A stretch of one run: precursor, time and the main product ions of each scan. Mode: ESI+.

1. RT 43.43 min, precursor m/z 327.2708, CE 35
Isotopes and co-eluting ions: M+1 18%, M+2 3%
129.147:40 143.133:28 155.124:28 171.158:20 185.097:21 199.106:20 213.072:63 227.140:67 249.259:88 281.189:23 291.285:34 309.202:999 310.248:188

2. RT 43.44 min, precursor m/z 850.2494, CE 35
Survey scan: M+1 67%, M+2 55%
281.207:368 341.115:272 355.145:999 371.122:163 415.150:88 429.141:264 444.852:187 503.158:110 519.163:223 547.054:75 576.451:129 637.196:91 813.695:191 814.541:700

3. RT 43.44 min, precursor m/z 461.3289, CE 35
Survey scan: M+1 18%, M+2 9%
191.094:217 193.060:999 207.020:836 208.990:208 211.066:53 224.962:122

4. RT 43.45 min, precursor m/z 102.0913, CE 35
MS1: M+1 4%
60.145:959 74.214:129 81.697:999 85.266:25 89.870:30 90.514:207

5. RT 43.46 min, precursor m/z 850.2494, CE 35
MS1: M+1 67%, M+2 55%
267.177:164 281.198:193 285.187:130 342.061:91 355.033:446 356.099:441 415.084:104 428.895:94 502.828:105 503.829:180 783.651:109 814.181:194 815.340:999 832.218:160

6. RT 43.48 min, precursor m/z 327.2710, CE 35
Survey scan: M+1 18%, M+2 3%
129.104:40 131.150:23 155.089:30 157.182:21 199.152:21 213.014:56 227.079:57 249.273:76 281.183:30 285.200:23 291.322:29 309.158:999 310.197:160

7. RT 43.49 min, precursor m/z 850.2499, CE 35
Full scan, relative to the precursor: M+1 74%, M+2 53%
267.071:254 281.058:381 325.026:199 341.227:130 355.094:999 371.036:136 412.138:92 429.106:430 444.847:325 502.987:172 560.403:131 576.521:133 814.149:828 831.068:103

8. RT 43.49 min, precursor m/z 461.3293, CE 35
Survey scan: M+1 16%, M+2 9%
177.146:21 191.080:203 193.037:999 207.056:817 209.116:215 211.045:41 224.947:125 443.347:27

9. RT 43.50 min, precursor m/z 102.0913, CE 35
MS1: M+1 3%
60.132:999 74.236:150 81.660:943 90.399:239

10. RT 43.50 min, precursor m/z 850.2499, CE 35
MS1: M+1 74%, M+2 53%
266.881:137 280.936:183 281.890:91 355.151:661 356.155:374 370.878:91 428.922:194 444.809:207 445.930:179 502.913:198 503.783:190 813.272:127 814.727:390 815.643:999

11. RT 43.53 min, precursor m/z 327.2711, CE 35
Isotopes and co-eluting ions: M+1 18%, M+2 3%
129.133:26 143.022:29 155.035:28 157.108:25 199.198:22 213.040:51 227.149:55 249.219:71 281.132:32 291.329:26 307.311:20 309.129:999 310.170:188

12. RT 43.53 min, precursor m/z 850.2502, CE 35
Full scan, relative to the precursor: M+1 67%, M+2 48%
267.036:164 281.104:589 325.258:235 340.990:172 355.102:999 359.068:84 370.979:216 428.992:210 444.979:300 449.802:128 502.857:271 774.677:110 814.382:236 831.237:102

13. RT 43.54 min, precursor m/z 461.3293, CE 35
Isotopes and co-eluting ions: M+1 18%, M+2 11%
177.000:24 191.079:189 193.050:999 207.080:905 209.032:189 210.981:49 225.004:111 234.027:24 443.353:23

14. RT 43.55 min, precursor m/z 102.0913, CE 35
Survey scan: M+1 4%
60.157:887 74.190:95 81.643:999 90.417:289

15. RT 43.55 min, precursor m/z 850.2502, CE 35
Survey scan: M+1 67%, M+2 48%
267.048:206 281.155:413 282.216:306 342.051:212 355.047:665 355.995:721 371.095:239 372.010:216 430.127:335 503.973:202 572.083:230 615.067:196 814.187:329 815.235:999

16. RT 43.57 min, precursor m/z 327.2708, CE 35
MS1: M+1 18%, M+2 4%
129.144:38 131.123:26 143.096:28 169.075:20 198.999:21 213.111:54 227.250:31 249.261:68 281.223:27 307.369:26 309.109:999 310.177:177

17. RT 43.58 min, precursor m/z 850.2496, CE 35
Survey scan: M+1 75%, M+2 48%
267.109:373 281.167:377 340.913:227 355.071:999 371.122:211 428.841:306 444.969:330 502.761:326 518.930:196 711.200:100 813.637:429 814.356:877 815.084:132 832.371:97

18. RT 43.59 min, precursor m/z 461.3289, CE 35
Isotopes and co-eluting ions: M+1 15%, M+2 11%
191.046:204 193.027:999 195.114:28 207.059:839 209.069:201 210.956:37 224.908:113 442.714:21 443.538:23

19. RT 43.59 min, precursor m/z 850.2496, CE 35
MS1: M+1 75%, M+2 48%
265.214:110 266.952:121 267.842:155 281.070:229 282.195:181 340.838:151 355.157:522 356.227:138 397.284:119 502.745:144 503.754:212 724.617:148 814.689:866 815.692:999

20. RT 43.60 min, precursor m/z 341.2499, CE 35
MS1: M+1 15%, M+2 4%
149.164:48 157.046:21 173.176:28 187.114:33 231.190:45 245.208:42 299.241:37 305.217:27 323.239:999

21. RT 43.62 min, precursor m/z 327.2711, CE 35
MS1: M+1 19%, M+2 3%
143.055:49 155.088:21 213.025:52 227.127:50 249.182:98 281.238:27 307.286:34 309.159:999 310.197:171

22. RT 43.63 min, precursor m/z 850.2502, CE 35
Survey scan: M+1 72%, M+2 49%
251.028:66 267.079:187 281.077:318 325.221:68 341.097:64 353.345:84 355.153:999 370.981:194 429.006:175 444.880:150 502.780:283 519.012:71 576.754:185 814.422:597

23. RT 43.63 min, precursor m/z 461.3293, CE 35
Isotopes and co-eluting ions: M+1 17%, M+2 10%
177.025:23 191.116:167 193.027:999 195.036:22 207.065:834 209.053:159 210.968:47 225.003:130 420.083:28 443.290:29

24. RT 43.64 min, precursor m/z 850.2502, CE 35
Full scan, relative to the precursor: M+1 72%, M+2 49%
251.231:79 281.103:194 338.029:102 355.141:122 356.130:154 371.050:196 429.039:199 430.141:77 445.259:143 503.073:95 589.885:62 736.315:71 814.544:492 815.399:999

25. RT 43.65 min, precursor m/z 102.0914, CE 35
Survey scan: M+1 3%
60.142:806 74.110:95 81.626:999 89.394:20 90.457:190

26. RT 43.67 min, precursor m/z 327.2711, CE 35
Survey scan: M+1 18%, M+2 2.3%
129.116:51 143.070:37 155.085:22 156.938:24 199.235:27 213.208:57 227.096:67 249.173:81 281.149:23 291.041:40 307.176:34 309.224:999 310.243:198

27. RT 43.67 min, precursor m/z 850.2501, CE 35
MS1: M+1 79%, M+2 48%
267.155:149 281.309:172 296.894:110 341.072:161 355.107:972 371.017:275 429.131:145 444.775:241 495.577:110 502.479:200 503.142:321 576.019:119 813.279:101 814.573:999

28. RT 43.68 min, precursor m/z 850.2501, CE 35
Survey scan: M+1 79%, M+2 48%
281.175:220 282.183:102 326.251:104 327.015:81 355.068:412 356.076:238 370.803:159 371.925:68 402.456:67 430.218:211 813.800:102 814.431:220 815.212:999 835.494:75

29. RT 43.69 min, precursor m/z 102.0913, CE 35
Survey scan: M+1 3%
60.159:818 74.218:92 81.656:999 90.397:244

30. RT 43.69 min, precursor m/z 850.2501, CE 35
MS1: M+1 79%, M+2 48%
281.000:177 282.061:158 340.958:115 355.166:609 356.152:213 372.057:112 504.957:276 549.360:91 573.465:96 607.652:111 815.541:379 816.573:999 817.375:95 833.708:178

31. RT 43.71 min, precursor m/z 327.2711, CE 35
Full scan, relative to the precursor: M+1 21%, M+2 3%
129.116:27 143.064:30 155.122:22 169.073:23 183.163:21 213.120:50 227.054:54 249.186:86 281.106:29 291.294:29 307.163:22 309.122:999 310.240:146

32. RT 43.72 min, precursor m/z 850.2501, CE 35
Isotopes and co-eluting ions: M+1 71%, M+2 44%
251.183:96 265.195:85 266.939:234 281.125:572 340.950:149 355.125:999 370.409:164 371.052:136 428.977:368 444.932:178 503.122:119 789.809:69 798.435:71 814.355:988

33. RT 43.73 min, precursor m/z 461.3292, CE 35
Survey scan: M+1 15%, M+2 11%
177.149:35 191.086:179 193.034:999 195.165:21 207.153:822 209.110:196 211.026:54 224.982:119 234.044:23 247.974:20 420.194:29 442.931:25

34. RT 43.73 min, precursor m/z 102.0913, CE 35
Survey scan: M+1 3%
60.137:953 61.221:25 74.244:124 81.588:999 90.463:219

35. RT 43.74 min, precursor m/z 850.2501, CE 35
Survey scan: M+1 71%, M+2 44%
251.060:173 267.034:203 268.157:122 325.140:128 355.084:999 356.193:465 370.841:408 429.075:132 430.018:155 445.173:238 813.926:122 814.817:528 815.458:692 816.165:117

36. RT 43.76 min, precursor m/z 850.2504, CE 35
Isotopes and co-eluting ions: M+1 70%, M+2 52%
266.963:182 281.125:296 324.930:127 341.061:149 355.036:999 356.146:96 370.914:264 429.047:291 444.914:303 502.908:259 518.591:76 576.516:125 813.824:134 814.568:638

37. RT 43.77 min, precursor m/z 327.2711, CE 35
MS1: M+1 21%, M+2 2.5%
129.150:37 143.015:33 155.146:25 157.158:22 199.160:22 213.190:56 227.098:48 249.131:85 281.123:27 291.234:46 309.204:999

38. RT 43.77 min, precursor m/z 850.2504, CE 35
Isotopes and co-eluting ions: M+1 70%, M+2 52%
266.991:274 281.047:293 282.182:133 325.208:119 355.144:894 356.215:524 370.883:239 429.783:143 444.940:247 463.922:177 503.794:121 576.935:117 814.819:999 815.609:902

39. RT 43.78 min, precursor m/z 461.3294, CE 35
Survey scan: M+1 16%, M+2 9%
191.122:141 193.043:999 207.078:820 209.082:187 211.070:45 224.982:105 234.068:30 247.965:21 443.188:30

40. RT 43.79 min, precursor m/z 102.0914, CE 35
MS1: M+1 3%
60.160:999 61.082:25 74.184:220 81.657:754 85.053:25 90.455:165

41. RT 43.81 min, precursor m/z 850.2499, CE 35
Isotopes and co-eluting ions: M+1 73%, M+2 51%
267.009:184 281.088:304 325.071:77 341.062:124 355.041:999 370.827:346 428.988:238 445.057:264 502.849:299 518.669:76 576.139:73 813.957:163 814.582:516 815.410:121

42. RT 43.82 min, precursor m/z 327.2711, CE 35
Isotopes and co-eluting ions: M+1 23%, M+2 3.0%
129.109:48 143.086:40 155.137:27 199.209:31 213.136:69 227.115:62 249.270:87 281.235:45 291.197:50 309.242:999

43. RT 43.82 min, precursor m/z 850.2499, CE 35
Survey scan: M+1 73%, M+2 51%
267.025:144 281.069:150 282.228:160 284.826:91 341.199:92 355.264:582 356.179:209 371.083:95 429.942:124 444.835:116 569.598:97 576.798:147 814.351:542 815.372:999

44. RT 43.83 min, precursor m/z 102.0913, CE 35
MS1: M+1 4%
60.151:992 74.205:118 81.673:999 85.153:29 90.438:230

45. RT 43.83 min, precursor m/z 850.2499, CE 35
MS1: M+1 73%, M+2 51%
267.155:353 281.045:121 281.807:194 355.087:308 356.067:688 357.212:209 371.870:148 519.032:140 577.801:132 719.359:133 815.453:982 816.125:205 816.745:999 833.521:114

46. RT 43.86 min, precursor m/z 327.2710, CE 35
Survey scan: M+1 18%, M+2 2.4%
111.066:21 129.101:41 141.177:22 143.146:36 155.090:32 157.052:23 169.094:21 171.077:21 213.095:81 227.168:63 249.030:118 281.165:27 309.198:999 310.275:199

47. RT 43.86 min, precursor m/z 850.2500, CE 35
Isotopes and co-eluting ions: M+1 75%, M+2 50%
250.968:114 265.252:125 267.056:275 281.139:507 325.051:98 341.217:102 355.069:999 370.912:283 428.964:327 444.866:384 502.996:162 518.622:139 813.978:273 814.691:587

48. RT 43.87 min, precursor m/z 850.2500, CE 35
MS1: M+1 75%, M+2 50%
267.201:465 281.156:747 282.004:273 341.049:413 355.068:999 356.173:572 371.014:223 428.992:219 445.492:270 502.859:397 576.977:320 815.105:934 815.959:269 829.991:226

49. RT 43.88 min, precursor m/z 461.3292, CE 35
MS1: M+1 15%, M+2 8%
176.963:33 191.049:149 193.065:999 194.975:26 207.135:826 208.993:178 211.027:37 225.082:103 443.497:25

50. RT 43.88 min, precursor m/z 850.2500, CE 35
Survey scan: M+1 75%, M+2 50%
281.027:402 325.226:166 341.032:293 354.792:502 355.866:607 357.183:446 370.995:532 401.895:217 429.952:205 691.494:113 753.294:121 814.487:196 815.712:999 816.643:406

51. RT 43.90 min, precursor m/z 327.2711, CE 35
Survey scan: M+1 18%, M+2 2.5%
111.149:33 143.073:51 155.160:34 169.180:30 199.071:26 213.077:88 227.186:55 249.114:118 281.042:38 291.301:40 307.163:34 308.696:256 309.299:999 310.194:204

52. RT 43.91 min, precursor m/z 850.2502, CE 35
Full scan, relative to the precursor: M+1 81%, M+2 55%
267.158:344 281.240:129 325.067:139 341.102:126 355.077:999 370.835:256 428.966:114 444.994:178 502.873:138 518.672:82 617.439:79 813.765:109 814.449:381 821.489:145

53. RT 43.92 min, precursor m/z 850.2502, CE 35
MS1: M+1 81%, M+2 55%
268.066:70 281.186:191 326.044:90 341.252:271 355.019:409 356.185:219 370.975:104 415.213:76 503.794:155 571.504:72 578.477:129 814.180:129 815.427:999 816.207:84

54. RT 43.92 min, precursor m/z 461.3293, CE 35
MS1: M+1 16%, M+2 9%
177.101:29 190.974:175 193.090:999 207.075:790 209.111:155 211.004:32 224.962:107

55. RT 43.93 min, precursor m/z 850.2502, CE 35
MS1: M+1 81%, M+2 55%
281.252:366 341.843:122 355.243:417 356.162:297 356.854:219 371.135:86 429.172:139 517.388:97 593.486:146 723.615:101 785.399:147 808.503:137 815.340:299 816.525:999

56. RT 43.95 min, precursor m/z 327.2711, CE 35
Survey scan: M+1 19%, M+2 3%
129.064:43 143.174:34 155.037:31 157.021:29 169.189:24 213.054:71 227.057:63 249.137:112 281.290:27 307.284:37 309.192:999 310.208:186

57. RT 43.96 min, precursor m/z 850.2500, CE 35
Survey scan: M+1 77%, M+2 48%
249.164:62 250.895:65 267.005:227 281.137:338 324.931:100 341.102:176 355.113:999 370.904:189 429.012:61 444.977:290 502.847:170 641.935:68 814.029:155 814.703:164

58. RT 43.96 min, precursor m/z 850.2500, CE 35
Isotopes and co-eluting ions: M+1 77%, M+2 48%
267.121:84 281.185:177 282.175:135 296.694:219 313.268:103 326.113:100 342.126:107 355.031:415 356.026:228 429.778:249 445.000:208 598.940:73 815.080:999 815.836:514

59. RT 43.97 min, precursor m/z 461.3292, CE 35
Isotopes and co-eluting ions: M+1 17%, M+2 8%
177.047:29 191.099:212 193.087:999 195.156:22 207.098:795 209.124:220 211.097:48 225.028:102

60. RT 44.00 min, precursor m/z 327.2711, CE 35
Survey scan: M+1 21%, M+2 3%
97.114:31 128.958:58 143.083:33 155.102:28 169.064:25 185.034:24 213.192:64 227.134:63 249.099:125 281.259:31 285.918:22 291.280:34 309.176:999 310.184:214

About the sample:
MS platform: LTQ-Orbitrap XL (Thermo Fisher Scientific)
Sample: a blank or control run
Project: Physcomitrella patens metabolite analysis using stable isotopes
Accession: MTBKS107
